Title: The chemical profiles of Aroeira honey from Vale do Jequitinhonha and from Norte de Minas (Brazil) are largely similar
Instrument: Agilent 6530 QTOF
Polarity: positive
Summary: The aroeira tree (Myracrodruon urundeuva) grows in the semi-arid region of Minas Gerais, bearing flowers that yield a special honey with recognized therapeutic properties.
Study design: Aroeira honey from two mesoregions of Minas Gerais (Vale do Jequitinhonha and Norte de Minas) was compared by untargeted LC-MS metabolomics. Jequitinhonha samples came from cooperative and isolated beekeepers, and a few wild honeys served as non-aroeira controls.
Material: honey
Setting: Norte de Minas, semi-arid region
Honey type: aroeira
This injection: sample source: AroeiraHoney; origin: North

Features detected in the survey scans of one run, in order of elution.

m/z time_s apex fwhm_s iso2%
303.120 154 1.7e3 5 -
1027.299 154 1.6e3 10 -
190.097 154 1.4e3 4 -
169.008 154 1.4e3 3 -
271.041 154 1.4e3 3 -
198.970 154 1.4e3 4 -
369.030 154 1.3e3 5 -
500.208 154 1.3e3 3 -
114.948 154 1.1e3 3 -
558.088 154 1.1e3 11 -
1108.328 154 1.1e3 5 -
167.029 154 1.0e3 4 -
1177.358 154 1.0e3 6 -
166.087 154 1.0e3 4 -
234.992 154 9.3e2 2 -
720.136 154 9.2e2 4 -
516.664 155 2.8e3 10 -
184.073 155 2.8e3 4 -
157.008 155 2.6e3 4 -
385.092 155 2.3e3 5 -
490.160 155 2.2e3 5 -
1100.337 155 2.1e3 8 -
174.969 155 1.6e3 3 -
288.114 155 1.2e3 4 -
413.265 155 1.2e3 5 -
1092.343 155 1.1e3 7 -
633.235 155 9.9e2 5 -
1117.328 155 2.2e3 4 -
129.065 155 2.2e3 3 -
710.200 155 2.1e3 9 -
1030.322 155 2.0e3 6 -
1181.362 155 1.8e3 7 -
778.234 155 1.8e3 4 -
786.225 155 1.6e3 7 -
1010.308 155 1.5e3 11 -
531.138 155 1.3e3 4 -
536.219 155 1.2e3 4 -
1262.890 155 1.1e3 7 -
149.058 155 1.1e3 7 -
767.229 156 2.3e3 10 -
